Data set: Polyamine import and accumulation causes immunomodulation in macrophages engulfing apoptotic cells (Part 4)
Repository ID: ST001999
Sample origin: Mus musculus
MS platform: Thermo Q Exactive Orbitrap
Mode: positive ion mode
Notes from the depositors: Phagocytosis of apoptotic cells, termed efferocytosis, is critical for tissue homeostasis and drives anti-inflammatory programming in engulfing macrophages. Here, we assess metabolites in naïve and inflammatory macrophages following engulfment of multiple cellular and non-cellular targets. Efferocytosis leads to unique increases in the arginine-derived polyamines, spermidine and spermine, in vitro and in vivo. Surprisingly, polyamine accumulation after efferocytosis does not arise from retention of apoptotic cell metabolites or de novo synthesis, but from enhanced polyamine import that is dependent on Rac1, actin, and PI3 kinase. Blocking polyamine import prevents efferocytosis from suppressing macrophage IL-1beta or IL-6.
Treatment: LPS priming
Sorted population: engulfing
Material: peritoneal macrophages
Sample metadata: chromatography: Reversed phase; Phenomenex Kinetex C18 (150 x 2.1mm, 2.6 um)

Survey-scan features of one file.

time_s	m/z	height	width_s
228	132.035	5.0e7	2
228	144.982	4.1e7	3
228	91.505	1.9e7	2
228	133.033	1.7e7	2
228	207.017	1.6e7	2
228	332.916	1.4e7	1
228	182.022	1.1e7	2
228	334.910	1.1e7	1
228	330.915	1.1e7	2
228	140.995	1.0e7	2
228	188.978	7.8e6	2
228	143.981	5.2e6	2
228	143.959	4.8e6	2
228	120.026	4.8e6	2
228	142.991	4.2e6	2
228	69.994	3.8e6	1
228	113.518	3.4e6	2
228	336.907	3.3e6	1
228	92.504	3.2e6	2
228	91.009	3.1e6	2
228	230.004	3.0e6	2
228	100.510	2.8e6	2
228	134.031	2.7e6	2
228	81.521	2.3e6	1
228	315.928	1.9e6	2
228	306.916	1.9e6	1
228	190.978	1.8e6	2
228	145.954	1.7e6	2
228	304.921	1.7e6	1
228	118.028	1.6e6	2
228	102.034	1.3e8	1
228	98.512	3.5e7	1
228	156.990	3.4e7	2
228	112.520	2.1e7	2
228	99.513	8.3e6	2
228	134.530	6.8e6	2
228	112.518	6.7e6	2
228	132.032	6.7e6	2
228	198.017	6.5e6	2
228	181.988	5.8e6	2
228	185.983	5.8e6	2
228	215.983	4.7e6	2
228	115.964	2.8e6	2
228	200.012	2.5e6	2
228	152.047	2.3e6	2
228	176.492	2.0e6	2
228	174.956	1.9e6	2
228	140.985	1.6e6	2
228	83.061	2.7e8	4
228	111.519	5.1e7	2
228	130.522	1.7e7	4
228	195.993	1.6e7	4
228	167.998	1.6e7	4
228	94.046	1.5e7	2
228	108.023	8.4e6	4
228	116.524	7.1e6	3
228	165.983	6.6e6	4
228	125.529	6.0e6	2
228	137.037	4.9e6	2
228	237.019	3.7e6	4
228	217.979	3.3e6	2
228	91.006	2.5e6	2
228	181.977	2.4e6	2
228	100.012	2.3e6	2
228	126.972	2.2e6	4
228	98.014	2.1e6	2
228	95.044	1.8e6	2
228	193.006	1.8e6	3
228	151.035	1.8e6	2
228	119.014	1.7e6	3
228	168.998	1.7e6	3
228	160.983	1.6e6	2
228	102.034	2.3e8	2
228	122.547	1.1e8	2
228	167.012	5.4e7	2
228	109.522	3.1e7	3
228	102.536	2.1e7	2
228	139.018	1.9e7	5
228	208.039	1.3e7	2
228	123.049	1.2e7	2
228	90.526	8.7e6	2
228	312.942	5.4e6	2
228	125.986	5.2e6	2
228	97.515	3.9e6	4
228	140.951	3.9e6	3
228	97.992	3.4e6	5
228	149.988	3.3e6	2
228	102.533	3.1e6	2
228	178.990	2.2e6	5
228	271.915	2.1e6	2
228	99.532	1.6e6	3
229	110.522	9.6e7	2
229	138.995	1.9e7	3
229	205.017	1.4e7	2
229	328.914	1.2e7	2
229	141.958	1.0e7	3
229	68.994	6.5e6	2
229	174.999	4.9e6	2
229	88.510	4.6e6	2
229	109.524	4.3e6	3
229	180.021	4.0e6	3
229	175.491	4.0e6	3
229	180.044	2.9e6	5
229	163.990	2.8e6	3
229	287.888	2.4e6	2
229	161.494	1.8e6	2
229	110.020	1.0e9	3
229	182.985	1.8e8	3
229	154.990	1.4e8	4
229	89.507	8.6e7	1
229	109.023	6.4e7	3
229	98.512	6.4e7	3
229	130.533	3.3e7	3
229	196.016	2.9e7	4
229	224.011	2.5e7	3
229	213.982	1.2e7	4
229	180.989	1.0e7	3
229	152.995	9.1e6	4
229	90.009	4.7e6	3
229	169.977	4.5e6	3
229	99.014	3.6e6	3
229	117.028	3.1e6	3
229	131.035	2.8e6	3
229	155.990	2.4e6	4
229	97.969	1.9e6	3
229	90.007	1.8e6	3
229	194.021	1.8e6	5
229	129.536	1.7e6	3
229	318.885	1.7e6	3
229	222.016	1.6e6	3
229	119.026	1.6e6	4
229	215.979	3.1e6	4
229	84.058	1.8e6	16
230	486.959	1.9e6	3
230	481.980	1.6e6	3
230	83.061	2.2e8	1
231	346.008	9.3e6	4
232	282.909	9.2e6	10
233	83.061	2.2e8	4
233	102.034	5.9e7	4
235	89.507	2.3e7	2
235	68.994	1.6e6	2
235	74.097	3.6e6	8
236	89.507	2.5e7	1
237	102.034	2.6e7	11
237	68.994	2.3e6	3
237	88.510	1.7e6	6
237	89.507	3.0e7	4
237	174.953	3.1e6	9
237	81.521	2.1e6	3
238	172.956	1.1e7	8
238	110.016	2.8e6	5
238	115.017	1.5e6	4
238	83.061	1.8e8	3
239	318.886	2.8e6	9
239	287.888	2.7e6	35
240	154.990	1.4e8	18
240	328.914	1.2e7	11
240	200.995	4.2e6	29
240	212.011	1.5e6	20
240	83.061	1.5e8	2
240	76.040	5.5e6	13
240	153.993	2.2e6	24
240	81.521	1.7e6	2
240	98.512	2.9e7	2
241	110.016	2.2e6	4
241	89.507	2.3e7	2
242	68.994	2.0e6	5
242	115.017	1.7e6	6
242	74.097	3.7e6	3
243	98.512	2.4e7	4
244	89.507	1.7e7	7
245	83.061	1.2e8	5
247	98.512	2.0e7	2
247	227.982	2.9e6	13
247	169.977	5.8e6	18
249	199.987	1.7e7	13
249	279.018	2.7e6	17
250	98.512	2.2e7	2
250	83.061	7.2e7	4
251	171.993	5.7e6	17
251	186.956	3.5e6	32
251	89.507	1.1e7	2
251	304.891	2.5e6	17
253	158.961	1.0e7	32
253	89.507	9.3e6	4
256	98.512	3.1e7	8
256	159.969	6.2e6	5
257	89.507	8.1e6	1
257	159.969	8.0e6	1
258	89.507	7.3e6	2
260	98.512	4.0e7	22
260	113.964	2.9e7	21
260	97.515	2.4e6	26
260	128.951	1.9e6	36
260	111.969	1.9e6	34
262	159.969	1.1e7	6
265	159.969	1.2e7	3
265	89.507	5.2e6	3
266	83.061	2.4e7	1
